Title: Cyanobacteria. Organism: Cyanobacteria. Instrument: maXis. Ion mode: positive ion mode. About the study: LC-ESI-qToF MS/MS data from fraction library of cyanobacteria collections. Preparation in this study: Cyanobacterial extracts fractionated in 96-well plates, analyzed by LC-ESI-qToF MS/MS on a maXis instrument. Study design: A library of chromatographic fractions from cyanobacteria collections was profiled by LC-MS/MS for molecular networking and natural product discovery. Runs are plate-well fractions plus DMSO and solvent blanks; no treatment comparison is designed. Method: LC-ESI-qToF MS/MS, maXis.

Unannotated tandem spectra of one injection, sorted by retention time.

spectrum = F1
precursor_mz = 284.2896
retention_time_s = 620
49.9990 (64);
95.0842 (38);
98.0985 (49);
111.1142 (47);
147.0301 (46);
153.9468 (53);
189.1588 (48);
189.9947 (42);
192.2234 (39);
212.8810 (48);
246.2638 (62);
266.2859 (43);
267.2778 (41);
268.2930 (39);
282.2795 (100)

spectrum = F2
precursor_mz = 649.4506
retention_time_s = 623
158.9550 (55);
226.9529 (72);
255.0618 (41);
281.2822 (40);
288.1534 (40);
307.2063 (45);
347.1754 (70);
347.2607 (44);
350.2677 (58);
362.9284 (74);
363.2142 (41);
378.8266 (50);
411.2963 (41);
442.8763 (41);
443.8870 (42);
446.8988 (42);
447.9019 (62);
494.2832 (40);
543.7066 (52);
559.2708 (86);
560.2761 (77);
577.2812 (48);
603.4121 (69);
619.3009 (58);
629.4941 (41);
646.4794 (100);
647.4454 (70);
647.7670 (43)

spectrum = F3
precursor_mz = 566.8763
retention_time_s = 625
90.9744 (10);
114.0712 (14);
137.0243 (13);
158.9624 (20);
184.8856 (14);
223.0773 (10);
226.9499 (99);
227.0815 (11);
294.9399 (42);
314.9467 (8);
335.2818 (9);
362.9256 (100);
418.9853 (9);
430.9133 (76);
431.9094 (14);
454.7675 (9);
499.3671 (10);
501.1211 (13);
506.2759 (9);
523.2047 (9);
527.0496 (9);
530.4638 (11);
532.8711 (10);
540.3793 (12);
556.8775 (10);
563.4319 (10);
564.2701 (14);
564.4393 (17)

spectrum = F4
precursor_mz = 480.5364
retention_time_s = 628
135.0538 (41);
158.9687 (30);
164.9028 (28);
176.9463 (32);
189.1677 (34);
228.9516 (39);
256.2651 (100);
268.0304 (28);
275.9211 (33);
285.2929 (31);
301.2259 (31);
321.2485 (30);
326.9025 (33);
359.7904 (31);
365.3006 (66);
366.2983 (48);
366.8925 (29);
404.7205 (35);
408.9760 (36);
414.2578 (29);
441.1332 (32);
451.1006 (30);
456.8440 (39);
462.2741 (32);
477.2732 (33);
477.4068 (34);
477.5428 (33);
478.2868 (38)

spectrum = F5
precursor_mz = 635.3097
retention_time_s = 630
158.9650 (16);
226.9504 (62);
362.9265 (74);
430.9144 (37);
431.9138 (11);
460.2296 (14);
461.2325 (14);
473.2317 (9);
474.2550 (8);
498.9000 (10);
507.2577 (8);
533.2610 (14);
534.2655 (15);
535.2715 (8);
559.2854 (8);
561.2861 (100);
562.2905 (26);
563.2997 (38);
564.3083 (19);
569.3709 (7);
591.2861 (7);
606.2704 (7);
608.2977 (8);
631.4511 (7);
632.4597 (7);
633.3967 (14);
633.4079 (11);
633.4651 (8)

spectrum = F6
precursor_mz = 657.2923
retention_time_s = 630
123.0442 (6);
191.1384 (5);
226.9515 (13);
250.8766 (5);
252.8772 (6);
263.1262 (7);
271.0957 (5);
301.1811 (5);
311.2990 (5);
369.1530 (5);
385.8777 (5);
388.8386 (5);
402.2260 (6);
423.3082 (7);
434.2455 (5);
447.3210 (5);
473.8271 (5);
496.2691 (6);
522.8319 (5);
540.2621 (7);
554.2804 (5);
585.2391 (5);
585.2872 (6);
586.2855 (5);
586.9786 (6);
630.5552 (5);
655.4506 (6);
657.3003 (100)

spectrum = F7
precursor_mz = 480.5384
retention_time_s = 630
184.8971 (35);
228.2404 (31);
242.2842 (100);
256.2596 (52);
256.2943 (39);
257.2670 (38);
284.2887 (46);
337.0967 (35);
413.2686 (42);
419.2802 (34);
478.5831 (42)

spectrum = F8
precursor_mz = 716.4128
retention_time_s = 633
217.9355 (42);
226.9553 (100);
231.0315 (40);
242.9280 (48);
306.9001 (41);
308.8858 (45);
341.1212 (46);
366.2449 (45);
378.9032 (47);
380.9050 (39);
424.2402 (39);
446.8685 (40);
448.8083 (43);
456.8386 (43);
460.2237 (39);
507.2815 (48);
522.5830 (43);
535.2573 (39);
576.3606 (61);
580.8802 (46);
627.4106 (43);
647.4373 (40);
649.4698 (56);
653.4857 (40);
713.3897 (70);
713.5202 (47);
714.3683 (69);
714.4935 (43)

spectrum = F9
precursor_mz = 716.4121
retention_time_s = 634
158.9639 (82);
159.9613 (39);
166.0368 (48);
220.8921 (38);
226.9518 (94);
230.9342 (37);
236.1047 (37);
238.9329 (53);
240.1219 (45);
250.8772 (48);
294.9473 (40);
309.8988 (39);
310.9228 (39);
317.1303 (62);
323.1988 (50);
327.2692 (38);
351.0620 (41);
420.8580 (45);
430.9193 (72);
442.8704 (51);
443.7869 (39);
444.8819 (55);
480.5523 (42);
535.2730 (83);
697.4846 (39);
700.9213 (38);
713.3686 (100);
714.3724 (84)

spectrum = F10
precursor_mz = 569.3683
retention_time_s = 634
135.0536 (11);
137.0105 (8);
158.9621 (17);
184.8916 (9);
226.8420 (8);
226.9501 (100);
238.2151 (8);
265.1701 (8);
284.2276 (8);
294.9393 (19);
302.2260 (8);
312.2965 (9);
352.8319 (8);
362.9231 (55);
363.9364 (15);
371.1857 (10);
386.2602 (9);
386.9920 (8);
425.1234 (8);
430.9151 (48);
431.8994 (8);
458.8392 (8);
467.3454 (8);
498.8965 (17);
503.7630 (9);
505.7753 (9);
566.4099 (10);
567.6008 (8)

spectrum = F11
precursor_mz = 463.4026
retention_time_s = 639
127.0592 (32);
158.9632 (38);
226.2545 (32);
226.9483 (100);
268.3000 (30);
349.2760 (31);
383.9044 (29);
415.2009 (36);
422.7459 (45);
460.3318 (32);
460.7819 (30);
463.4066 (69)

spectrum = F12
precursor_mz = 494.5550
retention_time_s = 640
152.0368 (27);
158.9622 (31);
220.9396 (24);
226.9516 (100);
238.9023 (25);
243.2843 (22);
270.3176 (25);
288.9553 (24);
294.9355 (38);
362.9279 (37);
425.3658 (25);
428.2401 (23);
431.1033 (27);
451.3547 (28);
451.8106 (22);
452.3528 (23);
453.7673 (26);
475.3664 (22);
480.3867 (24);
489.7994 (24);
490.1157 (25);
492.3964 (23);
492.5526 (38)

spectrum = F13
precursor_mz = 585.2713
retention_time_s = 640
149.0405 (27);
158.9673 (24);
217.0517 (24);
226.9554 (100);
242.9183 (31);
254.2841 (39);
301.1703 (27);
361.2299 (29);
361.2601 (30);
362.9228 (29);
379.9166 (30);
381.8217 (27);
446.8954 (41);
447.9057 (27);
453.1358 (24);
483.1827 (24);
554.3687 (27);
554.8655 (24);
555.3532 (39);
555.8458 (27);
557.8278 (27);
558.2825 (27);
569.4329 (24);
570.4213 (24);
582.2736 (36);
582.3981 (25);
583.3668 (25);
583.4821 (29)

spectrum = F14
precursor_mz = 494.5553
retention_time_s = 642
158.9664 (19);
207.1364 (27);
226.9522 (100);
242.2857 (18);
270.2493 (64);
287.7929 (22);
288.9179 (19);
289.9274 (25);
294.9443 (23);
300.8184 (31);
310.8356 (29);
316.7907 (25);
362.9293 (51);
363.2152 (29);
397.7874 (23);
425.1488 (32);
435.4414 (23);
453.7983 (22);
470.3457 (25);
492.4102 (65);
492.5475 (39);
492.8122 (27)

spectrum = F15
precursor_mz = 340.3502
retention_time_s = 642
184.8953 (49);
293.9846 (37);
299.9250 (35);
321.3235 (41);
338.3456 (100)

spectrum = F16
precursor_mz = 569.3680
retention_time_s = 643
144.9287 (17);
158.9644 (16);
177.1447 (10);
226.9507 (100);
263.1257 (12);
311.1685 (14);
362.9268 (67);
363.9235 (11);
364.9431 (14);
365.3343 (10);
381.3471 (15);
414.7758 (11);
419.3160 (12);
420.8988 (14);
430.9121 (96);
435.1002 (11);
436.8456 (10);
437.1422 (12);
442.9026 (11);
458.8392 (9);
503.4994 (10);
510.5611 (11);
525.3884 (11);
554.5558 (10);
566.3060 (15);
566.5844 (11);
567.3159 (16);
567.4172 (12)

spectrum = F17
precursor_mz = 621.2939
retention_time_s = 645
158.9610 (19);
226.9487 (40);
286.9557 (21);
295.9497 (20);
352.9012 (20);
382.2767 (19);
406.2109 (19);
437.7656 (18);
446.2727 (21);
460.9009 (25);
462.2399 (37);
471.1656 (19);
473.2373 (23);
474.2282 (20);
487.1985 (21);
489.2082 (19);
521.2906 (22);
533.2395 (32);
533.2739 (21);
533.3163 (21);
534.2590 (20);
547.2662 (24);
553.5768 (30);
561.2867 (100);
562.2896 (39);
589.2607 (19);
593.3049 (19);
619.3678 (39)

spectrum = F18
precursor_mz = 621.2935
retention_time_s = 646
158.9639 (70);
184.8909 (54);
210.9368 (27);
226.9520 (63);
227.9550 (35);
265.1857 (28);
270.9831 (27);
301.1763 (52);
311.3000 (34);
352.9059 (27);
382.2757 (28);
416.8773 (42);
430.9436 (30);
459.2219 (42);
460.2270 (37);
462.2228 (38);
482.8182 (30);
487.2762 (28);
488.7733 (37);
516.2392 (48);
561.2805 (100);
562.2896 (98);
563.2736 (29);
580.7241 (29);
602.5744 (46);
618.5775 (37);
619.2122 (34);
619.4462 (70)

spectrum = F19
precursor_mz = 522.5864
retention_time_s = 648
184.8915 (33);
185.8882 (29);
193.1157 (26);
197.8772 (27);
226.9532 (38);
252.8810 (32);
262.2412 (31);
270.3157 (100);
271.3371 (29);
294.9432 (28);
295.1620 (28);
297.8627 (33);
305.1096 (28);
317.9044 (26);
318.9256 (28);
320.8630 (86);
334.1090 (29);
383.1207 (33);
388.8442 (63);
398.1988 (30);
409.1234 (27);
430.8982 (33);
442.2903 (28);
442.8807 (29);
473.8338 (33);
489.3047 (31);
517.6149 (28);
520.5740 (100)

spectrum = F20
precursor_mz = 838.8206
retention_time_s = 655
158.9635 (28);
226.9518 (100);
227.9578 (8);
243.9335 (8);
252.8735 (7);
279.2034 (9);
303.2114 (8);
317.1657 (9);
362.9263 (16);
365.0946 (9);
430.9143 (53);
441.3010 (45);
442.2988 (32);
443.3089 (8);
498.9015 (9);
499.8972 (16);
532.8785 (9);
566.8887 (43);
567.8989 (7);
634.8769 (25);
634.9647 (11);
702.8624 (41);
716.8026 (7);
718.2847 (8);
762.9393 (8);
770.8480 (14);
787.2814 (10);
836.5079 (9)

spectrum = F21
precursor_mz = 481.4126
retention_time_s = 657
172.1110 (9);
174.9450 (9);
207.9562 (8);
226.9520 (9);
241.2677 (9);
249.1119 (8);
254.9352 (9);
270.3160 (9);
276.9401 (10);
302.1764 (8);
308.8138 (8);
336.9757 (7);
368.7780 (9);
373.4327 (12);
375.4585 (8);
437.3578 (8);
439.3581 (8);
441.2976 (100);
442.2999 (21);
443.3680 (8);
445.2560 (9);
447.0744 (8);
476.7990 (10);
478.1733 (8);
478.7828 (9);
479.3375 (9);
479.4300 (8);
479.5366 (9)

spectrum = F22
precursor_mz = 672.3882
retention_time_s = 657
218.9207 (8);
226.9529 (28);
229.9615 (7);
252.2759 (7);
264.9240 (7);
265.9465 (6);
287.1177 (10);
315.1876 (7);
332.1407 (7);
362.9246 (6);
372.3066 (6);
385.1620 (7);
401.0373 (7);
411.9637 (7);
413.2534 (7);
425.2674 (6);
445.2308 (7);
472.8998 (9);
478.2386 (6);
508.1373 (6);
509.2192 (7);
539.1829 (7);
543.7773 (7);
608.7946 (7);
669.9719 (9);
670.5347 (7);
670.6055 (8);
672.3965 (100)

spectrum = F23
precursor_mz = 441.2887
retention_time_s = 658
226.9488 (6);
243.1476 (3);
306.8934 (4);
315.1583 (3);
371.1630 (4);
373.1591 (3);
375.8322 (4);
438.5026 (97);
439.0863 (3);
439.2587 (3);
439.3552 (6);
439.5055 (100)

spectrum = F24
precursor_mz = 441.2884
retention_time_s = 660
169.1022 (3);
197.0686 (3);
215.1869 (3);
284.2872 (3);
306.8919 (3);
371.1671 (4);
436.1059 (3);
438.5016 (100);
439.5031 (73)

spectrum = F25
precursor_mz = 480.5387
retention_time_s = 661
124.8940 (20);
140.9519 (20);
158.9604 (21);
188.9123 (21);
207.9582 (31);
226.9512 (31);
244.9471 (20);
254.1402 (19);
270.3133 (35);
282.9799 (29);
299.9165 (18);
315.1438 (24);
320.2986 (22);
344.7830 (18);
403.7940 (19);
412.4064 (18);
429.2274 (19);
439.1255 (15);
440.1408 (19);
441.1519 (23);
441.2948 (100);
441.9827 (15);
442.3014 (40);
443.3033 (18);
459.2965 (22);
477.3838 (19);
478.3147 (13)

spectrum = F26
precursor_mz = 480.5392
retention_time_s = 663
80.0473 (6);
107.9629 (5);
112.1176 (7);
128.9664 (6);
158.9711 (7);
226.9528 (8);
242.9242 (6);
254.2913 (7);
354.0478 (6);
404.8998 (5);
411.3170 (6);
441.2950 (20);
441.3790 (7);
442.2990 (17);
459.2952 (5);
476.3290 (6);
477.2504 (5);
477.3896 (5);
478.5106 (5);
480.5464 (100)

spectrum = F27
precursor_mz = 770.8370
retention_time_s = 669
108.0808 (9);
158.9644 (37);
184.8911 (9);
226.9494 (100);
227.9523 (9);
228.9692 (9);
277.1749 (8);
302.1758 (8);
326.1932 (9);
329.1837 (11);
354.9021 (9);
363.9240 (7);
430.9111 (37);
432.9271 (10);
460.2126 (7);
463.7977 (7);
473.0615 (7);
498.9062 (18);
513.3813 (8);
550.7560 (10);
566.8951 (46);
567.8990 (7);
568.8860 (7);
634.8761 (9);
634.9492 (8);
644.3423 (8);
766.5275 (8);
769.0258 (8)

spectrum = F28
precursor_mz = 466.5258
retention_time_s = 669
128.9505 (45);
158.9631 (100);
226.9480 (47);
242.2848 (41);
270.3123 (42);
326.8802 (46);
329.2445 (37);
330.9917 (40);
455.9655 (44);
464.2650 (42);
464.5146 (33)

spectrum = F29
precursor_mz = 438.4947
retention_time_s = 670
184.8896 (28);
186.8828 (33);
214.2510 (62);
243.1287 (42);
261.0887 (37);
270.3120 (31);
292.8619 (35);
301.1752 (100);
364.3490 (31);
371.1605 (36);
374.2283 (30);
375.2069 (42);
419.6536 (37);
424.7447 (32);
435.3651 (31);
436.9613 (37)

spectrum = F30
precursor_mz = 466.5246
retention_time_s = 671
116.0505 (58);
158.9592 (100);
226.9550 (74);
242.2871 (38);
243.9425 (54);
254.2930 (85);
303.8455 (47);
347.1751 (49);
398.2227 (55);
423.1756 (49);
463.2830 (54);
463.4073 (61);
464.2732 (55);
464.5233 (76)

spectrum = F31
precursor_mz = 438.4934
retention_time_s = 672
159.9712 (79);
240.2574 (96);
242.9210 (87);
249.1806 (100);
252.8891 (74);
258.8137 (79);
278.9106 (96);
301.1665 (83);
355.7049 (77);
366.9983 (77);
371.1626 (57);
374.2478 (83)

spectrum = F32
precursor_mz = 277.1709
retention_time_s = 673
110.9156 (45);
143.9983 (53);
214.0100 (44);
219.1358 (48);
221.1528 (59);
236.0451 (100);
238.0556 (39);
239.0686 (67);
241.0391 (48);
254.0657 (72);
275.1122 (64);
275.1713 (39);
275.2140 (81)

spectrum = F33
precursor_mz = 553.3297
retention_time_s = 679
138.1102 (3);
226.9532 (9);
441.2184 (15);
463.1858 (3);
496.6974 (3);
497.2796 (100);
498.2823 (28);
499.2846 (8);
550.6213 (4)

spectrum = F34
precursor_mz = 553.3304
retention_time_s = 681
226.2466 (4);
226.9542 (5);
227.9622 (4);
268.3013 (4);
279.1910 (4);
326.2448 (4);
350.9811 (4);
354.0941 (4);
362.9275 (4);
380.4315 (4);
385.1636 (6);
387.1655 (4);
441.2136 (10);
442.2235 (4);
456.7879 (5);
472.8966 (4);
488.8658 (5);
497.1880 (4);
497.2800 (100);
498.2831 (37);
499.2778 (6);
500.2880 (4);
509.5505 (6);
515.2988 (4);
518.3289 (4);
550.4686 (4);
550.5293 (4);
550.6206 (5)

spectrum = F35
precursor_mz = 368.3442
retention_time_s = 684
111.1167 (8);
146.9797 (9);
155.1273 (8);
158.9626 (10);
178.0437 (8);
184.8910 (18);
218.8909 (9);
236.9892 (9);
243.9490 (9);
252.8755 (37);
253.8772 (11);
268.2938 (8);
282.3136 (100);
283.3147 (41);
284.3198 (26);
288.2076 (10);
294.2635 (12);
301.1714 (20);
308.3292 (51);
309.3360 (8);
326.3418 (69);
327.3441 (54);
344.0821 (11);
350.2195 (9);
350.2716 (9);
350.3499 (10);
352.2786 (10);
366.3696 (9)

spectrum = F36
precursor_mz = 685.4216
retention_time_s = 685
122.0919 (34);
136.0558 (32);
136.1056 (32);
158.9699 (48);
226.9507 (100);
243.9519 (32);
279.1864 (34);
311.9409 (32);
352.8389 (37);
352.8875 (35);
353.0819 (35);
362.9240 (54);
378.8941 (34);
409.2727 (32);
410.7881 (42);
410.8809 (34);
430.9104 (44);
449.1483 (38);
497.2878 (35);
515.3672 (36);
515.9096 (34);
584.3755 (35);
614.8635 (43);
617.4697 (44);
623.4810 (32);
664.4496 (39);
668.9165 (34);
680.7539 (33)

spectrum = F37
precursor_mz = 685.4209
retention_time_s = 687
158.9647 (33);
218.9203 (34);
226.9499 (100);
240.9644 (30);
296.3159 (43);
311.9271 (34);
317.2187 (34);
320.8635 (34);
346.2786 (37);
362.9223 (31);
379.9087 (26);
381.6928 (35);
430.8941 (30);
493.5624 (34);
498.9184 (33);
548.9172 (39);
578.8942 (46);
615.0959 (40);
619.4376 (38);
683.6343 (45)

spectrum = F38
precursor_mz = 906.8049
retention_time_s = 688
135.1135 (9);
158.9592 (26);
226.9515 (100);
227.9476 (14);
292.1233 (12);
294.9384 (15);
302.1687 (11);
362.9260 (19);
366.9066 (10);
404.9235 (11);
430.9050 (16);
494.5751 (21);
495.5627 (13);
498.9006 (25);
525.8348 (9);
537.2238 (17);
566.8940 (15);
569.4187 (11);
608.7446 (11);
634.8724 (37);
636.8812 (9);
702.8624 (29);
750.3353 (11);
770.8535 (36);
792.5443 (10);
794.7366 (9);
903.5471 (16);
904.6260 (14)

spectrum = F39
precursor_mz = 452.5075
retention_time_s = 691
158.9646 (79);
184.8857 (100);
200.9522 (71);
226.9466 (83);
246.9767 (83);
259.0190 (75);
261.0227 (92);
283.0742 (98);
329.2413 (67);
362.9221 (54);
413.2574 (63);
430.8959 (77);
449.3618 (73);
450.2627 (90);
450.3572 (86);
450.4527 (100);
450.5184 (61)

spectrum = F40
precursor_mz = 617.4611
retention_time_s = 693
122.0963 (38);
158.9628 (19);
216.9134 (19);
226.9512 (100);
243.9440 (20);
265.1017 (20);
268.9590 (19);
293.1830 (19);
335.0304 (22);
342.2346 (21);
364.2238 (22);
372.1559 (21);
461.2248 (19);
480.9050 (21);
482.4514 (19);
502.8736 (19);
533.2408 (19);
541.2958 (19);
549.1033 (19);
550.4240 (20);
556.8775 (19);
581.2186 (25);
583.7935 (20);
614.3826 (24);
614.4897 (42);
614.7373 (25);
615.5311 (37);
615.5895 (44)

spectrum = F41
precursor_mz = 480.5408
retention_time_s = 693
143.0274 (11);
189.1672 (8);
191.2148 (11);
201.9805 (10);
209.0450 (8);
226.2545 (8);
226.9515 (9);
230.9308 (8);
240.2727 (8);
256.2679 (8);
256.2983 (10);
277.1382 (9);
412.9652 (8);
441.3034 (15);
442.2990 (12);
477.4500 (8);
478.4931 (10);
480.5446 (100)

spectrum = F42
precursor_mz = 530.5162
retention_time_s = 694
158.9657 (47);
226.9529 (100);
227.9471 (23);
284.8630 (30);
330.8914 (21);
430.9167 (36);
462.2317 (22);
523.1702 (26);
528.4396 (15);
528.5598 (33)

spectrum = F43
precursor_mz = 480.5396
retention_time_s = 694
189.1542 (67);
226.9456 (72);
228.2627 (60);
345.2028 (62);
362.9159 (72);
414.0070 (64);
426.2538 (60);
441.2997 (100)

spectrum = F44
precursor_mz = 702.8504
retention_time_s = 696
125.0190 (7);
158.9649 (16);
226.9511 (89);
227.9488 (9);
261.1341 (9);
294.9371 (11);
362.9271 (19);
363.9222 (7);
392.9459 (6);
430.9113 (100);
432.8734 (7);
432.9078 (17);
497.3593 (8);
498.9049 (30);
566.8964 (16);
567.9040 (8);
585.5314 (9);
613.2759 (7);
634.8867 (9);
635.8752 (7);
665.4185 (8);
676.7410 (8);
681.6376 (9);
683.4107 (7);
698.9947 (7);
699.5873 (6);
699.6955 (6);
700.7580 (6)

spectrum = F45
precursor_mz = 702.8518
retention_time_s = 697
136.9870 (7);
158.9635 (52);
204.0876 (6);
226.0420 (7);
226.9505 (100);
228.9630 (7);
294.9420 (7);
301.1766 (7);
354.2347 (8);
362.9295 (19);
430.9123 (59);
430.9949 (6);
431.9178 (9);
494.5530 (6);
498.8930 (30);
499.9010 (9);
525.8804 (6);
566.8883 (24);
567.8926 (8);
568.8951 (8);
570.3718 (7);
598.4411 (7);
631.9131 (7);
634.8710 (9);
698.5142 (6);
698.9809 (6);
699.9705 (7);
700.6094 (8)

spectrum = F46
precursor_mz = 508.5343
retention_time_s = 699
174.1482 (44);
226.9541 (100);
256.2652 (80);
256.3098 (52);
257.2620 (44);
270.3126 (44);
273.1375 (42);
277.7886 (49);
298.9156 (71);
301.1565 (43);
313.3387 (48);
362.9422 (57);
371.1575 (55);
402.8843 (43);
438.4948 (45);
441.2914 (39);
442.8694 (52);
466.0858 (57);
467.1994 (51);
505.3261 (48);
505.5089 (29);
505.7938 (31);
506.2469 (65);
506.3006 (31);
506.5294 (49)

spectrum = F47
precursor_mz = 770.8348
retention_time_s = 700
158.9615 (24);
180.9586 (11);
200.9567 (7);
226.9525 (100);
294.9416 (12);
296.0971 (7);
301.1807 (8);
323.0595 (8);
353.0977 (7);
362.9261 (26);
398.3469 (8);
430.9146 (37);
431.9124 (16);
446.9080 (7);
498.9044 (42);
516.8243 (8);
566.8864 (21);
634.8795 (20);
635.8862 (10);
636.4758 (7);
641.1542 (7);
685.4579 (7);
702.8762 (10);
733.4339 (7);
766.4846 (8);
767.8848 (7);
768.6701 (8);
770.8451 (9)

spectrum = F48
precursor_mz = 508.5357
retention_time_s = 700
130.1219 (49);
149.1280 (38);
149.8386 (32);
184.8887 (63);
226.9568 (38);
229.0539 (39);
240.2701 (30);
256.2621 (62);
257.2763 (58);
284.2936 (71);
285.2859 (30);
312.3319 (38);
326.3483 (34);
330.1852 (38);
372.9905 (38);
412.1819 (42);
441.2959 (51);
443.8795 (38);
471.0966 (37);
475.8042 (30);
494.7444 (33);
495.3777 (32);
504.5633 (37);
505.5009 (100);
506.5511 (55)

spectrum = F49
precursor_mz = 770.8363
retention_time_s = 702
158.9651 (51);
226.9524 (100);
261.1181 (8);
263.1183 (9);
294.9301 (9);
349.2742 (9);
361.1577 (9);
362.9243 (29);
430.9112 (55);
430.9521 (10);
431.9258 (8);
450.2083 (8);
465.3596 (9);
485.3330 (9);
498.8387 (9);
498.8996 (45);
500.9059 (8);
540.3477 (8);
566.8887 (33);
567.9027 (11);
568.8928 (10);
634.8773 (23);
642.4193 (8);
683.6296 (8);
702.8633 (8);
705.2753 (9);
768.4941 (8);
768.6530 (8)

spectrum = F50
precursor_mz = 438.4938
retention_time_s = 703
186.2197 (57);
235.1361 (77);
242.2918 (57);
301.1727 (100);
304.9884 (67);
326.0568 (64);
331.3468 (72);
371.1587 (89);
423.6677 (64);
436.4670 (93)

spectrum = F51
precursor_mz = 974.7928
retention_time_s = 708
226.9504 (100);
227.0198 (12);
235.1333 (7);
292.9614 (8);
294.9420 (11);
295.9400 (7);
306.8826 (8);
336.9294 (8);
362.9247 (46);
422.8983 (7);
430.9140 (38);
446.4116 (8);
494.5786 (11);
498.8912 (12);
500.9083 (8);
566.8845 (11);
567.8856 (8);
634.8688 (15);
702.8698 (20);
731.2469 (8);
734.8089 (11);
770.8445 (9);
805.3503 (9);
838.8326 (22);
839.2567 (8);
873.8151 (9);
971.7401 (8);
974.8040 (9)
